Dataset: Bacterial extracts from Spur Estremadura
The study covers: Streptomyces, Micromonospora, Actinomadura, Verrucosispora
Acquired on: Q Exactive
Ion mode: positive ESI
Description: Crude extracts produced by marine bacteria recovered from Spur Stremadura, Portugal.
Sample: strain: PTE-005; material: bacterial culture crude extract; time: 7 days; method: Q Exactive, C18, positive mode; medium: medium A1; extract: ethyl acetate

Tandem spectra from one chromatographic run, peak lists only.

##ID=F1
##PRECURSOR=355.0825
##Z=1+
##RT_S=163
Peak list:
90.9770 | 47 / 169.9899 | 40 / 210.0084 | 100 /
226.0033 | 77 / 228.0189 | 56 / 253.9982 | 1000 /
272.0088 | 167 / 296.0450 | 112 / 314.0557 | 144 /
332.0665 | 115

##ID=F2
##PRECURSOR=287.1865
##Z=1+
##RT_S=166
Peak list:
90.9771 | 341 / 215.1416 | 172 / 242.1650 | 557 /
243.1733 | 78 / 287.1863 | 1000

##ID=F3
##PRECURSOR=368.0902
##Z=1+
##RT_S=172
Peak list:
185.0008 | 55 / 211.0165 | 57 / 240.9905 | 51 /
257.0217 | 68 / 271.0006 | 30 / 281.0576 | 89 /
283.0736 | 458 / 297.0529 | 141 / 299.0684 | 561 /
301.0843 | 593 / 304.0663 | 39 / 317.0790 | 89 /
327.0634 | 1000 / 345.0739 | 801 / 368.0901 | 50

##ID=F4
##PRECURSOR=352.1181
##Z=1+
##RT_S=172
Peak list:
84.9602 | 474 / 102.9713 | 62 / 220.1187 | 42 /
265.0850 | 36 / 283.0958 | 205 / 288.0941 | 49 /
301.1066 | 550 / 311.0911 | 203 / 319.1174 | 156 /
329.1017 | 1000 / 347.1121 | 250 / 352.1186 | 33

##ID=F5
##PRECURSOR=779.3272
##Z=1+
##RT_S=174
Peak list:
281.0576 | 49 / 283.0738 | 123 / 297.0523 | 46 /
299.0686 | 263 / 301.0844 | 168 / 327.0637 | 368 /
345.0740 | 399 / 489.1793 | 61 / 507.1898 | 1000 /
524.1930 | 46 / 525.2001 | 497 / 553.1981 | 82

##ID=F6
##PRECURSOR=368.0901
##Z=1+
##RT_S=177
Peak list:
185.0004 | 31 / 211.0163 | 39 / 240.9907 | 35 /
257.0219 | 49 / 281.0576 | 94 / 283.0736 | 335 /
297.0529 | 107 / 299.0684 | 671 / 301.0842 | 402 /
317.0791 | 86 / 327.0634 | 1000 / 345.0738 | 620 /
368.0880 | 41

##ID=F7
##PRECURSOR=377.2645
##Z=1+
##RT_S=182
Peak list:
101.0601 | 696 / 202.1437 | 1000 / 377.2643 | 123

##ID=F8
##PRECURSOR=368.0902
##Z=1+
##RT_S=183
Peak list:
87.0445 | 370 / 90.9770 | 39 / 98.9846 | 71 /
169.0061 | 99 / 179.0705 | 94 / 185.0011 | 53 /
211.0171 | 67 / 216.1228 | 83 / 224.9950 | 39 /
240.9888 | 39 / 242.0674 | 55 / 257.0222 | 49 /
258.0620 | 52 / 259.0739 | 75 / 260.0772 | 95 /
281.0571 | 169 / 283.0735 | 287 / 286.0559 | 135 /
297.0522 | 84 / 299.0685 | 604 / 299.0995 | 50 /
301.0837 | 379 / 303.0635 | 101 / 304.0664 | 270 /
317.0783 | 66 / 322.0836 | 44 / 327.0634 | 1000 /
345.0736 | 573

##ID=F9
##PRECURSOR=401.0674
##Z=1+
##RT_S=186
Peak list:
165.9713 | 63 / 179.9868 | 86 / 231.0336 | 41 /
239.9818 | 64 / 240.9907 | 109 / 258.0454 | 34 /
268.9854 | 59 / 271.0176 | 32 / 276.0186 | 62 /
285.0337 | 50 / 286.0396 | 305 / 288.0191 | 117 /
289.0264 | 114 / 290.0352 | 42 / 299.0114 | 35 /
300.0188 | 48 / 304.0142 | 69 / 304.0500 | 104 /
314.0345 | 1000 / 316.0141 | 307 / 317.0223 | 72 /
318.0295 | 305 / 320.0438 | 38 / 332.0468 | 366 /
336.0409 | 44 / 360.0404 | 806 / 378.0506 | 964 /
401.0700 | 73

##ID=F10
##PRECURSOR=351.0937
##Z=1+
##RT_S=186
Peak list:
90.9771 | 550 / 214.0321 | 39 / 283.1049 | 1000 /
305.0869 | 445 / 305.1260 | 118

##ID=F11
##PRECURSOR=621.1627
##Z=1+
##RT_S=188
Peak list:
176.0158 | 30 / 202.0314 | 102 / 232.0424 | 34 /
306.3712 | 32 / 315.0417 | 321 / 317.0580 | 110 /
333.0530 | 1000 / 334.0564 | 51 / 361.0472 | 468 /
557.1467 | 80 / 575.1569 | 959 / 593.1662 | 64

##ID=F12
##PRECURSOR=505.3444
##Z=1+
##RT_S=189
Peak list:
161.0960 | 91 / 175.1114 | 112 / 189.1271 | 49 /
245.1895 | 39 / 358.2545 | 1000 / 505.3445 | 319

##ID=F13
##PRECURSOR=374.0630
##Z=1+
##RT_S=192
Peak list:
87.0450 | 63 / 98.9846 | 1000 / 174.9922 | 248 /
176.9893 | 127 / 251.0009 | 78 / 252.9969 | 151 /
329.0070 | 91

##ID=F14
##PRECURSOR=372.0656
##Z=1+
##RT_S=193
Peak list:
98.9845 | 1000 / 174.9921 | 447 / 250.9998 | 247 /
327.0075 | 114

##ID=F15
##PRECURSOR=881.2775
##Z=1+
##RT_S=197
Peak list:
315.0414 | 71 / 317.0573 | 60 / 333.0530 | 1000 /
361.0479 | 562 / 575.1579 | 169

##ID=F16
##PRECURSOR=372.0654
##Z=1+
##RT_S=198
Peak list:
89.0603 | 61 / 98.9846 | 1000 / 133.0861 | 45 /
154.0737 | 37 / 155.0771 | 30 / 174.9922 | 348 /
250.9999 | 235 / 327.0078 | 86 / 349.0802 | 36

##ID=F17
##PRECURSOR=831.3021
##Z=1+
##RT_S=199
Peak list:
315.0423 | 59 / 317.0558 | 44 / 333.0529 | 1000 /
361.0480 | 606 / 525.1785 | 122 / 575.1593 | 64

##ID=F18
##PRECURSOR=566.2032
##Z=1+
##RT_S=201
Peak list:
124.0760 | 49 / 138.0910 | 50 / 154.0738 | 83 /
167.1301 | 64 / 210.0082 | 93 / 226.0035 | 125 /
228.0185 | 50 / 252.9909 | 56 / 253.9983 | 1000 /
266.0339 | 46 / 272.0088 | 126 / 281.0230 | 52 /
282.0663 | 138 / 285.0555 | 87 / 285.0900 | 43 /
296.0460 | 54 / 310.0608 | 184 / 311.0681 | 91 /
328.0710 | 111 / 329.0800 | 82 / 356.0663 | 896 /
374.0779 | 65 / 436.1411 | 46 / 474.1925 | 71 /
479.1963 | 40 / 492.2042 | 59 / 510.2143 | 111 /
538.2092 | 183

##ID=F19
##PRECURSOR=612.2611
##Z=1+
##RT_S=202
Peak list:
226.0041 | 87 / 246.0209 | 334 / 280.0503 | 104 /
282.0658 | 71 / 288.0193 | 132 / 297.0522 | 64 /
315.0415 | 81 / 316.0496 | 221 / 329.0210 | 170 /
329.0581 | 77 / 330.0294 | 613 / 333.0528 | 535 /
334.0609 | 157 / 347.0679 | 140 / 358.0966 | 84 /
361.0468 | 229 / 368.0817 | 126 / 372.1128 | 1000 /
374.0925 | 374 / 386.0918 | 349 / 390.1246 | 160 /
392.1032 | 79 / 404.1042 | 162 / 408.1345 | 100 /
492.2029 | 191 / 493.2106 | 86 / 524.1899 | 68 /
525.1794 | 101

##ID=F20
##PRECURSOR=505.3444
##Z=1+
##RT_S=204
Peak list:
161.0960 | 102 / 175.1117 | 76 / 189.1273 | 56 /
245.1897 | 50 / 266.0472 | 43 / 267.0505 | 53 /
313.1069 | 119 / 331.1180 | 39 / 358.2547 | 1000 /
505.3444 | 316

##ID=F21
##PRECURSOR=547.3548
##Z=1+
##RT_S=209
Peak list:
84.9602 | 43 / 161.0960 | 101 / 175.1116 | 98 /
189.1275 | 54 / 245.1900 | 51 / 313.1070 | 98 /
314.1100 | 107 / 331.1165 | 41 / 332.1194 | 35 /
358.2549 | 1000 / 547.3538 | 167

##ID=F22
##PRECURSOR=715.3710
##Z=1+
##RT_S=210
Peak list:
84.9602 | 152 / 285.1118 | 146 / 295.0956 | 97 /
303.1228 | 69 / 313.1068 | 1000 / 331.1173 | 332 /
505.2328 | 171

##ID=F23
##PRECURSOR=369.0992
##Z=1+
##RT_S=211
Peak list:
90.9771 | 66 / 210.0084 | 119 / 226.0034 | 108 /
228.0191 | 55 / 253.9982 | 1000 / 272.0087 | 106 /
328.0714 | 82 / 346.0817 | 46

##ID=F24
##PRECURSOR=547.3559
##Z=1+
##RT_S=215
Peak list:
147.0805 | 35 / 161.0959 | 107 / 175.1115 | 102 /
189.1275 | 57 / 245.1899 | 51 / 358.2546 | 1000 /
547.3538 | 175

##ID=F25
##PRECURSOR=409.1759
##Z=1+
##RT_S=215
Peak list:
189.0429 | 48 / 191.0585 | 34 / 207.0542 | 35 /
247.0849 | 127 / 265.0953 | 44 / 287.1152 | 38 /
305.1268 | 244 / 363.1686 | 1000

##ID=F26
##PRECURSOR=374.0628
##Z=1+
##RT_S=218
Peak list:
98.9845 | 1000 / 174.9920 | 249 / 176.9890 | 128 /
251.0001 | 72 / 252.9968 | 145 / 329.0048 | 99

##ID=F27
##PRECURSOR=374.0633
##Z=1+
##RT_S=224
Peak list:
98.9846 | 1000 / 174.9921 | 247 / 176.9890 | 144 /
251.0000 | 79 / 252.9970 | 158 / 306.1211 | 344 /
328.1014 | 43 / 329.0050 | 94

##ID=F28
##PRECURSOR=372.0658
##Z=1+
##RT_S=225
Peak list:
87.0445 | 42 / 91.0547 | 46 / 98.9845 | 1000 /
174.9921 | 394 / 251.0000 | 236 / 303.0901 | 32 /
327.0078 | 102

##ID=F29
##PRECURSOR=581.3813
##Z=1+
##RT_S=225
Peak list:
105.0704 | 31 / 147.0804 | 140 / 151.0756 | 31 /
161.0960 | 350 / 175.1116 | 474 / 189.1272 | 195 /
203.1429 | 50 / 245.1897 | 132 / 392.2790 | 1000 /
434.2896 | 478

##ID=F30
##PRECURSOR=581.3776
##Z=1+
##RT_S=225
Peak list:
87.0446 | 36 / 105.0701 | 34 / 147.0804 | 119 /
151.0757 | 31 / 161.0960 | 360 / 175.1116 | 479 /
189.1271 | 197 / 203.1432 | 41 / 245.1898 | 126 /
392.2792 | 1000 / 434.2897 | 454

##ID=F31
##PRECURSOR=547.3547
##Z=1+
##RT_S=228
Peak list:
147.0800 | 30 / 161.0960 | 104 / 175.1117 | 81 /
189.1275 | 65 / 245.1900 | 56 / 358.2548 | 1000 /
547.3544 | 166

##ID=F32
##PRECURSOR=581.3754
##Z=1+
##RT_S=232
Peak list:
147.0804 | 98 / 161.0960 | 376 / 175.1117 | 404 /
189.1272 | 187 / 203.1430 | 42 / 245.1897 | 112 /
392.2794 | 1000 / 434.2900 | 431

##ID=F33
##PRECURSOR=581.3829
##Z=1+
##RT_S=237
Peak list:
87.0445 | 32 / 105.0703 | 38 / 147.0803 | 127 /
151.0753 | 33 / 161.0960 | 424 / 175.1117 | 413 /
189.1273 | 189 / 203.1428 | 33 / 230.1151 | 36 /
245.1899 | 113 / 306.1221 | 65 / 392.2793 | 1000 /
434.2899 | 448

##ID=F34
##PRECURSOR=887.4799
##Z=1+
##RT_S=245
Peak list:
156.0941 | 34 / 274.8239 | 32 / 417.2122 | 62 /
435.2190 | 206 / 475.2531 | 84 / 481.4092 | 29 /
493.2626 | 383 / 536.6583 | 28 / 662.1022 | 35 /
887.4832 | 1000

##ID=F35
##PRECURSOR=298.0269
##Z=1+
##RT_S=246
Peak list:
87.0447 | 49 / 151.9792 | 117 / 165.9949 | 106 /
179.9742 | 41 / 189.9949 | 1000 / 193.9900 | 97 /
197.9855 | 34 / 208.0059 | 43 / 231.0211 | 44 /
257.0005 | 230 / 275.0113 | 188

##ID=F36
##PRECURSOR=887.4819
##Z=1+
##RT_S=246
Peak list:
90.1195 | 21 / 227.0901 | 26 / 258.2394 | 24 /
283.1146 | 29 / 317.1563 | 32 / 417.2116 | 37 /
435.2198 | 206 / 475.2533 | 93 / 493.2612 | 365 /
551.3006 | 31 / 698.4910 | 26 / 887.4818 | 1000

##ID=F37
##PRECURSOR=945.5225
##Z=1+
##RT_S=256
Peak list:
102.9514 | 18 / 211.9033 | 20 / 271.1530 | 23 /
317.1577 | 33 / 355.1565 | 24 / 417.2134 | 27 /
435.2184 | 98 / 458.1053 | 22 / 475.2515 | 67 /
493.2617 | 330 / 533.2943 | 61 / 551.3034 | 191 /
665.8946 | 24 / 765.5585 | 19 / 945.5226 | 1000

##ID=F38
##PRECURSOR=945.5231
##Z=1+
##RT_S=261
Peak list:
199.0949 | 26 / 227.0895 | 22 / 243.1227 | 23 /
295.7578 | 16 / 304.0836 | 17 / 317.1614 | 26 /
341.1584 | 25 / 417.2097 | 30 / 435.2196 | 108 /
475.2513 | 89 / 493.2617 | 446 / 533.2979 | 68 /
551.3029 | 255 / 945.5242 | 1000

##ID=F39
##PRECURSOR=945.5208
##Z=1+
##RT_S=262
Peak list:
76.0837 | 14 / 117.0282 | 13 / 199.0951 | 23 /
213.1109 | 18 / 227.0904 | 19 / 243.1213 | 20 /
271.1534 | 15 / 280.1560 | 14 / 283.1157 | 30 /
298.8858 | 15 / 301.1630 | 22 / 317.1571 | 27 /
341.1592 | 24 / 349.2509 | 17 / 417.2112 | 28 /
435.2205 | 101 / 475.2509 | 120 / 493.2619 | 397 /
533.2953 | 99 / 551.3041 | 223 / 577.2967 | 18 /
579.5756 | 16 / 626.4338 | 18 / 945.5240 | 1000

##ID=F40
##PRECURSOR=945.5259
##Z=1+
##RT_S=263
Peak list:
199.0938 | 27 / 231.0536 | 23 / 317.1576 | 45 /
321.8124 | 18 / 341.1587 | 31 / 357.7611 | 23 /
417.2100 | 33 / 428.0350 | 20 / 435.2215 | 136 /
449.4791 | 20 / 475.2499 | 145 / 493.2619 | 438 /
533.2933 | 89 / 551.3037 | 349 / 609.3456 | 28 /
633.3674 | 22 / 708.0203 | 22 / 945.5233 | 1000

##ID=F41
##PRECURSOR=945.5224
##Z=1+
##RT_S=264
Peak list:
100.9800 | 19 / 199.0958 | 32 / 222.0871 | 21 /
243.1227 | 27 / 317.1567 | 47 / 342.1319 | 23 /
417.2111 | 48 / 435.2214 | 116 / 475.2501 | 181 /
493.2614 | 519 / 493.3257 | 36 / 533.2936 | 55 /
551.3041 | 409 / 572.4418 | 23 / 776.1452 | 26 /
885.4897 | 31 / 945.5240 | 1000

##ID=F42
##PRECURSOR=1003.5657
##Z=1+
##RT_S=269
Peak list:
80.9780 | 28 / 87.9129 | 28 / 97.1114 | 35 /
98.9083 | 35 / 107.8444 | 33 / 178.2206 | 36 /
200.1709 | 40 / 216.2225 | 36 / 375.1974 | 43 /
435.2182 | 49 / 475.2545 | 62 / 493.2610 | 306 /
533.2936 | 67 / 551.3036 | 330 / 556.4830 | 42 /
591.3367 | 46 / 609.3412 | 92 / 1003.5660 | 1000

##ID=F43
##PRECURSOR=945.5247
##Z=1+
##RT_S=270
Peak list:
96.8716 | 41 / 287.1466 | 51 / 317.1559 | 94 /
321.0051 | 57 / 435.2194 | 136 / 475.2500 | 201 /
493.2613 | 745 / 533.2911 | 134 / 551.3034 | 776 /
562.2026 | 62 / 609.3402 | 151 / 635.6602 | 49 /
908.3050 | 61 / 919.4833 | 59 / 945.5240 | 1000

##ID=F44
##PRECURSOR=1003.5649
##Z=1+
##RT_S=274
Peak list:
97.9016 | 14 / 108.8835 | 16 / 135.8822 | 16 /
154.8340 | 16 / 199.0949 | 29 / 213.1108 | 27 /
227.0909 | 21 / 243.1209 | 17 / 271.1518 | 21 /
317.1601 | 26 / 325.1612 | 18 / 341.1587 | 23 /
399.1974 | 19 / 417.2155 | 27 / 431.4332 | 21 /
435.2224 | 54 / 475.2561 | 72 / 493.2614 | 373 /
493.3276 | 27 / 533.2911 | 92 / 551.3033 | 431 /
570.8885 | 19 / 591.3385 | 33 / 609.3463 | 131 /
691.4957 | 21 / 743.0989 | 18 / 952.7339 | 20 /
1003.5657 | 1000

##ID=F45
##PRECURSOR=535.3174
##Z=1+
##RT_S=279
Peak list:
147.0803 | 105 / 161.0959 | 219 / 175.1116 | 448 /
189.1273 | 169 / 203.1426 | 42 / 245.1897 | 92 /
388.2305 | 95 / 392.2792 | 1000 / 535.3097 | 116

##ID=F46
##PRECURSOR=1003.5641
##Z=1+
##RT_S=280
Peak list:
102.9435 | 35 / 111.8828 | 51 / 118.0787 | 38 /
131.8638 | 43 / 161.1178 | 38 / 183.9433 | 40 /
222.8564 | 41 / 411.0930 | 43 / 435.2198 | 55 /
475.2519 | 109 / 493.2609 | 388 / 533.2930 | 164 /
551.3026 | 638 / 609.3477 | 329 / 1003.5669 | 1000

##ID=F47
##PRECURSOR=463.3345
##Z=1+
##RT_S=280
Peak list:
161.0959 | 62 / 175.1116 | 141 / 189.1271 | 35 /
288.1763 | 35 / 358.2547 | 1000 / 463.3349 | 525

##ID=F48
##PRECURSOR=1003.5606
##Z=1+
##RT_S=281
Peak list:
83.8946 | 58 / 84.0229 | 48 / 199.2381 | 52 /
205.0649 | 65 / 227.0900 | 59 / 266.7807 | 60 /
306.3772 | 106 / 340.1026 | 61 / 342.0241 | 52 /
389.9432 | 52 / 424.4757 | 57 / 435.2196 | 65 /
475.2504 | 208 / 493.2607 | 409 / 533.2916 | 110 /
551.3049 | 744 / 609.3453 | 446 / 667.3822 | 65 /
966.7468 | 62 / 1003.5677 | 1000

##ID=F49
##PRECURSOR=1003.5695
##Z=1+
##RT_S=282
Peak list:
232.2366 | 56 / 241.1419 | 56 / 375.2002 | 78 /
413.2005 | 66 / 475.2513 | 120 / 493.2605 | 414 /
533.2936 | 225 / 545.3014 | 72 / 551.3038 | 830 /
609.3443 | 371 / 661.3949 | 61 / 1003.5618 | 1000

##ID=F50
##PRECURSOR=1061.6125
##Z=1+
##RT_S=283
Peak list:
251.1304 | 48 / 284.1240 | 51 / 379.2631 | 50 /
379.7025 | 53 / 475.2424 | 57 / 493.2602 | 206 /
531.2523 | 52 / 533.2874 | 95 / 544.2712 | 53 /
551.3058 | 395 / 569.0697 | 60 / 591.3362 | 94 /
609.3423 | 265 / 1061.6079 | 1000

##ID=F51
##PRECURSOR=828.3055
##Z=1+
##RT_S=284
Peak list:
89.0602 | 42 / 102.0917 | 1000 / 149.0235 | 102 /
193.0496 | 112 / 828.3074 | 198
